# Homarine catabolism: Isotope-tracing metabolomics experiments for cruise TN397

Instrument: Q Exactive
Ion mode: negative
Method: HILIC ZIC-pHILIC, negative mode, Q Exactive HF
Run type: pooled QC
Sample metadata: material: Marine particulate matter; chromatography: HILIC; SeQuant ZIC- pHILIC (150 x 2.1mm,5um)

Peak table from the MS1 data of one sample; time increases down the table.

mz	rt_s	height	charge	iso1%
164.082	867	1.0e5	-	-
61.027	867	9.9e4	-	-
225.089	867	7.6e4	-	-
147.030	867	6.8e4	-	-
213.089	867	6.7e4	-	-
176.082	867	6.5e4	-	-
151.051	867	6.5e4	-	-
191.093	867	6.3e4	-	-
143.035	867	6.0e4	-	-
228.089	867	5.8e4	-	-
93.028	867	5.5e4	-	-
108.044	867	5.5e4	-	-
80.024	867	5.4e4	-	-
125.071	867	5.2e4	-	-
93.045	867	5.0e4	-	-
92.013	867	4.6e4	-	-
177.041	867	4.6e4	-	-
190.062	867	4.5e4	-	-
96.044	867	4.5e4	-	-
114.055	868	4.8e4	-	-
121.051	869	4.8e5	-	-
76.990	869	3.2e5	-	-
120.019	869	1.4e5	-	-
152.046	869	1.3e5	-	-
135.055	869	1.3e5	-	-
190.073	869	1.2e5	-	-
198.078	869	1.2e5	-	-
202.073	869	1.2e5	-	-
140.046	869	1.2e5	-	-
123.019	869	1.1e5	-	-
161.083	869	9.9e4	-	-
94.004	869	9.8e4	-	-
119.060	869	9.6e4	-	-
174.067	869	9.1e4	-	-
183.067	869	7.8e4	-	-
151.062	869	7.8e4	-	-
200.057	869	7.7e4	-	-
156.056	869	7.5e4	-	-
203.093	869	7.5e4	-	-
100.003	869	7.4e4	-	-
188.057	869	7.0e4	-	-
174.078	869	7.0e4	-	-
129.030	869	6.9e4	-	-
205.073	869	6.4e4	-	-
204.089	869	6.2e4	-	-
95.060	869	6.1e4	-	-
196.062	869	5.8e4	-	-
188.094	869	5.1e4	-	-
96.019	869	5.0e4	-	-
119.035	869	4.9e4	-	-
176.057	869	4.6e4	-	-
158.035	869	4.5e4	-	-
199.074	869	4.5e4	-	-
122.035	870	4.9e5	-	-
163.062	870	4.8e5	-	-
133.051	870	4.5e5	-	-
123.055	870	4.2e5	-	-
118.040	870	4.0e5	-	-
95.024	870	4.0e5	-	-
90.009	870	3.6e5	-	-
159.067	870	3.4e5	-	-
93.008	870	3.2e5	-	-
97.040	870	2.9e5	-	-
175.062	870	2.6e5	-	-
121.040	870	2.5e5	-	-
96.056	870	2.0e5	-	-
116.024	870	1.8e5	-	-
161.046	870	1.8e5	-	-
189.078	870	1.8e5	-	-
172.062	870	1.7e5	-	-
177.078	870	1.7e5	-	-
84.019	870	1.6e5	-	-
108.056	870	1.4e5	-	-
113.035	870	1.3e5	-	-
184.062	870	1.1e5	-	-
158.046	870	1.0e5	-	-
165.078	870	9.9e4	-	-
160.062	870	9.6e4	-	-
104.024	870	9.4e4	-	-
210.078	870	8.0e4	-	-
169.051	870	7.0e4	-	-
115.029	870	6.2e4	-	-
159.030	870	6.1e4	-	-
126.030	870	5.6e4	-	-
154.061	870	5.5e4	-	-
155.035	870	5.5e4	-	-
230.105	870	5.0e4	-	-
205.160	870	5.0e4	-	-
66.009	870	3.8e5	-	-
86.024	870	3.7e5	-	-
112.039	870	7.4e4	-	-
214.081	873	8.0e4	-	-
101.023	875	1.9e5	-	-
61.036	875	1.4e5	-	-
118.941	876	3.8e5	-	-
138.937	876	2.8e5	-	-
158.007	877	3.1e5	-	-
120.056	879	4.8e5	-	-
75.008	879	4.0e5	-	-
137.940	880	5.2e5	-	-
123.913	881	3.1e5	-	-
88.003	881	4.7e5	-	-
232.874	881	4.1e5	-	-
100.959	883	4.9e5	-	-
97.030	883	3.9e5	-	-
195.931	884	4.9e5	-	-
110.035	884	4.6e5	-	-
96.984	884	3.5e5	-	-
61.115	888	5.3e5	-	-
184.007	889	3.5e5	-	-
101.060	890	4.0e5	-	-
95.951	890	3.5e5	-	-
96.870	890	3.4e5	-	-
90.009	890	5.4e5	-	-
61.027	891	2.2e5	-	-
232.874	892	5.3e5	-	-
191.019	892	2.3e5	-	-
73.028	893	4.0e5	-	-
218.894	893	2.6e5	-	-
84.008	894	2.6e5	-	-
118.941	896	4.8e5	-	-
97.010	897	4.9e5	-	-
138.937	897	3.0e5	-	-
115.039	897	2.1e5	-	-
249.977	898	3.5e5	-	-
61.036	898	1.9e5	-	-
255.233	898	1.9e5	-	-
97.040	899	5.1e5	-	-
111.055	899	4.6e5	-	-
108.019	899	3.9e5	-	-
98.024	899	3.3e5	-	-
111.019	899	2.9e5	-	-
67.029	899	2.7e5	-	-
177.078	899	2.1e5	-	-
123.958	899	1.2e5	-	-
72.992	900	1.4e5	-	-
73.016	900	1.8e5	-	-
61.027	900	1.4e5	-	-
103.998	901	8.3e4	-	-
163.062	902	5.3e5	-	-
119.024	902	2.2e5	-	-
160.051	902	1.8e5	-	-
154.965	902	1.7e5	-	-
107.037	902	1.5e5	-	-
139.050	902	1.1e5	-	-
187.062	903	1.5e5	-	-
214.080	903	1.0e5	-	-
116.024	904	2.6e5	-	-
283.264	905	1.6e5	-	-
61.027	909	1.1e5	-	-
61.036	909	7.4e4	-	-
61.004	909	5.4e4	-	-
184.976	911	9.5e4	-	-
76.987	912	4.6e5	-	-
61.115	912	2.3e5	-	-
128.967	912	2.1e5	1	18
194.906	914	4.7e4	-	-
76.969	915	1.6e5	-	-
214.080	916	9.6e4	-	-
178.062	917	7.9e4	-	-
126.030	917	6.0e4	-	-
155.036	917	5.8e4	-	-
135.019	917	5.3e4	-	-
204.089	917	5.2e4	-	-
199.062	917	5.0e4	-	-
94.963	921	5.6e4	-	-
176.932	921	5.6e4	-	-
256.877	921	4.6e4	-	-
61.004	922	7.6e4	-	-
102.055	925	5.4e4	-	-
237.124	925	4.7e4	-	-
166.054	926	1.6e5	-	-
210.908	928	6.7e4	-	-
107.037	929	1.1e5	-	-
143.036	929	8.1e4	-	-
104.024	929	7.7e4	-	-
176.057	929	6.4e4	-	-
229.084	929	6.0e4	-	-
228.070	929	5.7e4	-	-
218.068	929	4.8e4	-	-
149.035	929	4.5e4	-	-
133.040	930	1.7e5	-	-
117.045	930	7.6e4	-	-
213.089	930	7.3e4	-	-
176.082	930	7.1e4	-	-
159.030	930	7.0e4	-	-
137.054	930	5.1e4	-	-
194.930	931	1.1e5	-	-
118.004	931	5.8e4	-	-
123.030	933	6.0e4	-	-
112.051	933	5.9e4	-	-
96.044	933	5.4e4	-	-
96.032	933	5.4e4	-	-
149.082	933	4.6e4	-	-
80.916	935	1.3e5	-	-
61.017	935	3.8e5	-	-
196.928	936	4.9e4	-	-
113.023	938	4.5e4	-	-
61.027	939	8.8e4	-	-
167.057	939	5.0e4	-	-
